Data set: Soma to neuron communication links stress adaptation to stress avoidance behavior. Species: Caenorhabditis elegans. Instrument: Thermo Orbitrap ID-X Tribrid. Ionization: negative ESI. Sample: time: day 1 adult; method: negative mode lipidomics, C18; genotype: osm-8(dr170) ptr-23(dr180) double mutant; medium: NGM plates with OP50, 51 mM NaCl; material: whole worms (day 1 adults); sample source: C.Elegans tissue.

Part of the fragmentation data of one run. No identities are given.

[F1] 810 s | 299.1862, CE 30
STRONG (> 15 %)	59.0138	79.0318	87.0087	109.9652	113.0602	143.0712	217.0028	256.8726	281.2134	299.1893

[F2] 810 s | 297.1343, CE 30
STRONG (> 15 %)	59.0139

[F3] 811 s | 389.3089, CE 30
WEAK (≤ 15 %)	57.0346	87.0088	323.0574
STRONG (> 15 %)	59.0138

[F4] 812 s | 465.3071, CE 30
STRONG (> 15 %)	59.0137	61.9886	386.8340

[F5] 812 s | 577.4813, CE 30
WEAK (≤ 15 %)	113.0610	359.0191	496.4850	577.4865
STRONG (> 15 %)	495.4781

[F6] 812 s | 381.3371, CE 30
WEAK (≤ 15 %)	79.9740	117.8434	229.7823
STRONG (> 15 %)	381.3338

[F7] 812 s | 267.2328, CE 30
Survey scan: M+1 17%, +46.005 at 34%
WEAK (≤ 15 %)	267.2661
STRONG (> 15 %)	267.2328

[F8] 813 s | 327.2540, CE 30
STRONG (> 15 %)	59.0139	87.0086	113.0613	258.1399	327.2565

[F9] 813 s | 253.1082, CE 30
WEAK (≤ 15 %)	59.0140	185.1394
STRONG (> 15 %)	171.1034	209.1543

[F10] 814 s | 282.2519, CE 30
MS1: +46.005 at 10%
WEAK (≤ 15 %)	73.7717	83.0500	230.2688
STRONG (> 15 %)	282.2519

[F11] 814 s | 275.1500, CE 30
STRONG (> 15 %)	59.0138	87.0087	99.0452	104.8957	133.8430	143.0712	254.9433	275.1518

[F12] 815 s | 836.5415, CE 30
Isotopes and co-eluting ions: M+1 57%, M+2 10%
WEAK (≤ 15 %)	152.9965	267.2334	305.2888	306.2523	466.2927	577.6180	579.6688
STRONG (> 15 %)	269.2478	305.2484	754.5436

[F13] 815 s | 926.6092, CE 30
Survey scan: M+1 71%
WEAK (≤ 15 %)	104.5601	122.6441	249.7135	329.8962
STRONG (> 15 %)	141.0169

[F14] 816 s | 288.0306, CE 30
WEAK (≤ 15 %)	100.8667	185.9623	203.9731	228.9805
STRONG (> 15 %)	59.0138	227.9735

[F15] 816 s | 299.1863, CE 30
STRONG (> 15 %)	59.0139	87.0087	150.1344	224.8829	299.1888

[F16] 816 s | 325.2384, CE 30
STRONG (> 15 %)	325.2389	325.3139

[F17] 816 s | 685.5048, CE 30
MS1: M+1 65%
STRONG (> 15 %)	76.9751	79.9320	104.0147	136.0514	158.9762	175.9288	213.8435	314.6909	508.2577	550.1675

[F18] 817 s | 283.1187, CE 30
STRONG (> 15 %)	239.1658

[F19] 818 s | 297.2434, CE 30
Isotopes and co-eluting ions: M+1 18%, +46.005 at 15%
WEAK (≤ 15 %)	223.2464
STRONG (> 15 %)	297.2434

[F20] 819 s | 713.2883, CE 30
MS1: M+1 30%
STRONG (> 15 %)	100.3190	248.7437	277.2173

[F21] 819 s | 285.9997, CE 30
STRONG (> 15 %)	59.0139	210.1314	242.8466	265.8878

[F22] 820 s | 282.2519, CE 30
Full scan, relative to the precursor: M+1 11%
WEAK (≤ 15 %)	50.0701	99.0454	194.0753
STRONG (> 15 %)	282.2520

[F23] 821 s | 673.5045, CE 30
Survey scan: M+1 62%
STRONG (> 15 %)	74.5948	199.3386	239.2032	253.2199

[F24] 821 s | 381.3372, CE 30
STRONG (> 15 %)	123.0809	125.1590	161.8678	171.0660	381.3327

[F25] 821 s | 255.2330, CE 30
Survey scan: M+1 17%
WEAK (≤ 15 %)	87.0087
STRONG (> 15 %)	255.2326

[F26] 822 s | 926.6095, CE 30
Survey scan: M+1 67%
WEAK (≤ 15 %)	217.7457	308.6939	365.4261	774.7489
STRONG (> 15 %)	141.0171

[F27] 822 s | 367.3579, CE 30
STRONG (> 15 %)	59.1424	64.6081	139.3839	293.8895	367.3614

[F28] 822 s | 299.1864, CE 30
STRONG (> 15 %)	59.0139	87.0088	159.8275	217.0032	237.1162	299.1895

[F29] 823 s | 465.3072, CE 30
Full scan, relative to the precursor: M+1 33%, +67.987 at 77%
STRONG (> 15 %)	59.0139	66.0762	87.0087	255.7844

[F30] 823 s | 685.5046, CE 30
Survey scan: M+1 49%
STRONG (> 15 %)	87.0089	89.0251	97.0660	99.0451	100.9333	112.9862	113.0610	121.0293	143.0715	158.9752

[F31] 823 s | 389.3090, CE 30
WEAK (≤ 15 %)	87.0092	113.0603	192.2325
STRONG (> 15 %)	59.0138

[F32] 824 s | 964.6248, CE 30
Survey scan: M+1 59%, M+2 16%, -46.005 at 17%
WEAK (≤ 15 %)	305.2487	352.2898	808.5987
STRONG (> 15 %)	141.0169

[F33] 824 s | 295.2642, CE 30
WEAK (≤ 15 %)	92.1660
STRONG (> 15 %)	295.2653

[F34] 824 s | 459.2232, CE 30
STRONG (> 15 %)	59.0139	99.0455	310.3167	318.0000	459.2289

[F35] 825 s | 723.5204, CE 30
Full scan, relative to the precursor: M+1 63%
STRONG (> 15 %)	239.3669	622.0550	717.5447

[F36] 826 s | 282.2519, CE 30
WEAK (≤ 15 %)	83.0501	92.0258	106.1265
STRONG (> 15 %)	282.2520

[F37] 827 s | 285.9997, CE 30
STRONG (> 15 %)	59.0139	92.0146	129.0634

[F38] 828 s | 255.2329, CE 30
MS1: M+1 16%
WEAK (≤ 15 %)	87.0088
STRONG (> 15 %)	255.2325

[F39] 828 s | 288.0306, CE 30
WEAK (≤ 15 %)	185.9624	203.9722	227.9735	228.9812	284.9825
STRONG (> 15 %)	59.0138

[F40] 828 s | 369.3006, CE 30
STRONG (> 15 %)	56.7582	59.0138	302.5864	369.3036

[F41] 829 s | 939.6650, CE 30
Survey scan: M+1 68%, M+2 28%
WEAK (≤ 15 %)	154.0275	187.0419	196.0388	326.1814	416.3798	821.4112
STRONG (> 15 %)	939.6644

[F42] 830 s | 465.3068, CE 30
STRONG (> 15 %)	56.5880	59.0139	65.2377	105.7081	115.6508	195.6985	257.5126	262.2193	405.2898

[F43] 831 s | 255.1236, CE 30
STRONG (> 15 %)	167.0717	255.1233

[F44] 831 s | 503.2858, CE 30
STRONG (> 15 %)	57.9514	59.0139	105.5616	345.5912	439.8643

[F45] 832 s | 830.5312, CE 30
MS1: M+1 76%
WEAK (≤ 15 %)	267.2339	283.2669	288.1484	305.1102
STRONG (> 15 %)	257.2277	279.2327	281.2477	301.2175	464.3167	748.5250

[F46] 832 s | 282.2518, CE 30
WEAK (≤ 15 %)	66.8955	190.4464
STRONG (> 15 %)	282.2515

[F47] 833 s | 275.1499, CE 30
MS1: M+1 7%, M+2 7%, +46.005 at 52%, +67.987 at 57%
STRONG (> 15 %)	51.3272	59.0139	76.1262	79.4283	87.0090	116.4879	154.4539	275.1519

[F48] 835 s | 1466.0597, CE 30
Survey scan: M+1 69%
STRONG (> 15 %)	227.8746	267.2370	301.2197	1065.5503

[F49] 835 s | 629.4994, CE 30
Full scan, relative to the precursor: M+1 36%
STRONG (> 15 %)	77.1711	87.0090	100.0846	101.7237	487.8908

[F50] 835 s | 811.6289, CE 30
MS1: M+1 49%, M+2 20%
STRONG (> 15 %)	90.5713	96.1201	96.6574	107.2090	162.7503	184.6021	305.2491	735.6135

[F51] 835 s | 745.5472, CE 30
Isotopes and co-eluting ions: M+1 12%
WEAK (≤ 15 %)	140.0129	281.2845	481.2970
STRONG (> 15 %)	267.2327	268.2368	281.2483	282.2521	283.2550	284.2574	745.5516

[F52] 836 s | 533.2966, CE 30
STRONG (> 15 %)	59.0138	61.9885	71.9957	97.0653	99.0451	111.1247	155.8388	299.1788

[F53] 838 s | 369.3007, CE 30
STRONG (> 15 %)	53.0657	59.0139	87.0093	161.9207	168.2113	173.0487	239.0579	369.2966

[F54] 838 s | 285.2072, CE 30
STRONG (> 15 %)	59.0139	87.0086	145.9751	285.2050

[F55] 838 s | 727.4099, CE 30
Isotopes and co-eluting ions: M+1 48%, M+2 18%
WEAK (≤ 15 %)	217.0731	279.2342	302.1674
STRONG (> 15 %)	301.1663

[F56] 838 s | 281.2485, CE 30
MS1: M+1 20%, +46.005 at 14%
WEAK (≤ 15 %)	281.1877
STRONG (> 15 %)	281.2487

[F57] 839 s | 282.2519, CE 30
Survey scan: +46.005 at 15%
WEAK (≤ 15 %)	103.6113	123.5163	140.0020
STRONG (> 15 %)	282.2523

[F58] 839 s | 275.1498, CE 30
STRONG (> 15 %)	59.0139	70.0577	99.0452	143.0725	151.8512	151.8680	275.1519

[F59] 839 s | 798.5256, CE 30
WEAK (≤ 15 %)	255.2325	268.2369	281.2856	293.2494	534.3174
STRONG (> 15 %)	267.2333	269.2477	281.2484	295.2654	716.5231

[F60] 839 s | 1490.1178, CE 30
WEAK (≤ 15 %)	255.2332	270.2516	936.2888
STRONG (> 15 %)	267.2328	268.2367	269.2501	281.2488	282.2531	716.5298	717.5328

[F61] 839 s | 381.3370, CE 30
WEAK (≤ 15 %)	53.0654	92.8926	117.9091
STRONG (> 15 %)	59.0138	59.0674	381.3325

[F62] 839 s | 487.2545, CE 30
STRONG (> 15 %)	59.0138	97.0662	432.4521

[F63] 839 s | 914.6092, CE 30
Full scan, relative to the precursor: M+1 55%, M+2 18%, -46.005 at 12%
WEAK (≤ 15 %)	134.9920	181.8865	281.2493	492.1113
STRONG (> 15 %)	141.0168

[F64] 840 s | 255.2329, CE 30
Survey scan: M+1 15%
WEAK (≤ 15 %)	87.0088
STRONG (> 15 %)	255.2326

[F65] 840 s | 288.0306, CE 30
WEAK (≤ 15 %)	185.9632	203.9727	227.9727	228.9807
STRONG (> 15 %)	59.0138

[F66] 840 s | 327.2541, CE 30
STRONG (> 15 %)	57.0343	59.0139	73.0296	73.9478	127.9660	193.0579	206.1392	327.2575

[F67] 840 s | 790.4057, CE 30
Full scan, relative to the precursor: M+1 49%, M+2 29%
STRONG (> 15 %)	226.7299	526.8629	673.5933

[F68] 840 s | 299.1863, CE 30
STRONG (> 15 %)	59.0140	87.0089	217.0027	288.7372	299.1885

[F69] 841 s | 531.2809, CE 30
STRONG (> 15 %)	59.0139	94.8687	168.9160	177.1854	284.3190	286.0398	510.5838

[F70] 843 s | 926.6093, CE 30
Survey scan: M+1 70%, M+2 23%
WEAK (≤ 15 %)	172.9459	183.1152	221.0828	267.2327	338.9845	577.2649
STRONG (> 15 %)	141.0168

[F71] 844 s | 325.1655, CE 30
STRONG (> 15 %)	163.9242	325.1642

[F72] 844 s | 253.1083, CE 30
WEAK (≤ 15 %)	111.8459	175.9720
STRONG (> 15 %)	209.1543

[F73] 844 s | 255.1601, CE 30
STRONG (> 15 %)	211.1342	255.1617

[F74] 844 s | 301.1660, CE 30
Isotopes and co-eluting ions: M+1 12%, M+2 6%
WEAK (≤ 15 %)	59.0139	217.0722	218.0743	285.1349
STRONG (> 15 %)	301.1662

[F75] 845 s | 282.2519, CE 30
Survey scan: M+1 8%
WEAK (≤ 15 %)	122.6915	156.8835	173.7348
STRONG (> 15 %)	282.2524

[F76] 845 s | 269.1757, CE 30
STRONG (> 15 %)	72.9932	269.1775

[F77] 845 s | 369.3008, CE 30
STRONG (> 15 %)	59.0139	70.8923	87.0087	136.0252	137.0331	168.9583	369.2978

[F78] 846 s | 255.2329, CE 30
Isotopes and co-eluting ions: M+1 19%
WEAK (≤ 15 %)	87.0087
STRONG (> 15 %)	255.2326

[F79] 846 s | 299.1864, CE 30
STRONG (> 15 %)	57.0346	59.0139	87.0090	98.0827	113.0617	143.0845	160.8027	299.1891

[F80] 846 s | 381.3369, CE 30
STRONG (> 15 %)	151.0047	317.0477	360.6529

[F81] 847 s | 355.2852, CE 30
STRONG (> 15 %)	59.0138	87.0088	160.0009	203.1418	239.9603	289.1882	355.2878

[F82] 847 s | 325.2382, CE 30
STRONG (> 15 %)	72.8949	325.2383

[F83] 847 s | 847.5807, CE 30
WEAK (≤ 15 %)	270.2444	421.0989
STRONG (> 15 %)	267.2337	268.2361	269.2385	295.2641	296.2679	297.2720	772.5757	773.5792

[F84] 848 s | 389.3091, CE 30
WEAK (≤ 15 %)	87.0092	214.1504	217.4535
STRONG (> 15 %)	59.0138

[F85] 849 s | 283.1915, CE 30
STRONG (> 15 %)	83.0505	283.1933

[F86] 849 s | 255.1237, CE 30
STRONG (> 15 %)	87.0085	255.1248

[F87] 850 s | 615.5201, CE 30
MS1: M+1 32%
STRONG (> 15 %)	88.9767	140.5728	196.0274	226.1598

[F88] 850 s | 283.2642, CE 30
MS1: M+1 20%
WEAK (≤ 15 %)	57.0346
STRONG (> 15 %)	283.2642

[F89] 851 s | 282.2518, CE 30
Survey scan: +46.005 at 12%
WEAK (≤ 15 %)	64.3990	65.3936	70.6922	72.1972	95.4399	115.7801	124.6583	235.3471
STRONG (> 15 %)	282.2524

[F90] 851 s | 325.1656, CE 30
STRONG (> 15 %)	82.9168	325.1648

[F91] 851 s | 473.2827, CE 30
WEAK (≤ 15 %)	97.9844	213.0357	295.7594
STRONG (> 15 %)	59.0139	473.2827

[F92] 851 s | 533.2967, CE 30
STRONG (> 15 %)	59.0143	64.9987	86.9827	113.0615	176.8699	237.8601	247.7356	431.7202

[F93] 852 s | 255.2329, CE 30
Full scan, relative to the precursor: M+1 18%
WEAK (≤ 15 %)	87.0090
STRONG (> 15 %)	255.2327

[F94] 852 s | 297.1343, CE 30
STRONG (> 15 %)	57.0346

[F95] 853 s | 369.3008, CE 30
STRONG (> 15 %)	59.0139	60.9430	133.9716	187.0565	226.8228	236.8024

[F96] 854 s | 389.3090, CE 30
WEAK (≤ 15 %)	57.0348	74.0251	87.0091
STRONG (> 15 %)	59.0138

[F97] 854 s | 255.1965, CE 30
WEAK (≤ 15 %)	87.0086
STRONG (> 15 %)	255.1977

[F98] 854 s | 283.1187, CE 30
STRONG (> 15 %)	83.0499

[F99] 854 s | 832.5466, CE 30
WEAK (≤ 15 %)	255.2332	257.2253	269.2484	750.5477	758.5674
STRONG (> 15 %)	168.0430	281.2486	295.2646	301.2176	759.6022

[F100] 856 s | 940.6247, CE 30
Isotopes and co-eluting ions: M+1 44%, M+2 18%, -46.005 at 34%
WEAK (≤ 15 %)	192.1615
STRONG (> 15 %)	141.0167

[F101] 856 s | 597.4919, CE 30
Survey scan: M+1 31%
STRONG (> 15 %)	91.5658	198.5550	211.8980	535.9531

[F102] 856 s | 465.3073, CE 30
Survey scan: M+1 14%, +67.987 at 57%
STRONG (> 15 %)	59.0139	82.0591	95.0502	191.9380	337.7775	381.0469	405.2851

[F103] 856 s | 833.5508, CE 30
WEAK (≤ 15 %)	122.9854	760.6050
STRONG (> 15 %)	168.0431	759.6023

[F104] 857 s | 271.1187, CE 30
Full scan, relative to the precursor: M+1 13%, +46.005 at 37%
STRONG (> 15 %)	57.0346	59.0139	87.0091	183.1041	213.1505	225.1873	227.1311	271.1205

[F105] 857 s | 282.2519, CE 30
WEAK (≤ 15 %)	79.0085	82.7457	103.3952	155.4104	162.4903	259.7521
STRONG (> 15 %)	282.2513

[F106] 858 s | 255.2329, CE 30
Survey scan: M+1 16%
WEAK (≤ 15 %)	87.0086
STRONG (> 15 %)	255.2327

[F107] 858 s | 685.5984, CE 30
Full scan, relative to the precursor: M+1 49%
STRONG (> 15 %)	252.1284	267.2338	505.5975	546.3818

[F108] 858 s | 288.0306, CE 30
WEAK (≤ 15 %)	185.9634	203.9729	227.9729	228.9812
STRONG (> 15 %)	59.0138

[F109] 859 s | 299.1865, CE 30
STRONG (> 15 %)	59.0139	87.0087	168.9509	217.0047	249.8253	299.1896

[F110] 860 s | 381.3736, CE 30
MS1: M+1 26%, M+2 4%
WEAK (≤ 15 %)	59.0138
STRONG (> 15 %)	381.3754

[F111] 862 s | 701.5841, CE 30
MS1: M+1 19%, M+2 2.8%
STRONG (> 15 %)	212.1062	214.7117	246.0165	312.5096

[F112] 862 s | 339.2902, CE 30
WEAK (≤ 15 %)	129.5863
STRONG (> 15 %)	339.2901

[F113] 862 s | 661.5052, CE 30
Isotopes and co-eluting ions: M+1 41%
STRONG (> 15 %)	71.3539	79.5966	119.5102	123.4591	123.6652	527.7644

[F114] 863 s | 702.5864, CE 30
STRONG (> 15 %)	78.0118	98.8700	115.0656	167.1375	314.3313	323.7811	531.2658	597.5027	643.2728	646.5654

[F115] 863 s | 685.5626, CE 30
STRONG (> 15 %)	308.9797	408.0091	420.4909	470.8765	608.1587

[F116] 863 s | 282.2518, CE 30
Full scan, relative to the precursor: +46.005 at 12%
WEAK (≤ 15 %)	55.9089	135.9212	201.0246
STRONG (> 15 %)	282.2522

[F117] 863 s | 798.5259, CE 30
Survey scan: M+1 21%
WEAK (≤ 15 %)	119.0300	135.8397	230.1907	385.2983
STRONG (> 15 %)	267.2332	269.2493	281.2491	403.2650	716.5294

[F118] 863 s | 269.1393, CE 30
STRONG (> 15 %)	242.3049	269.1397
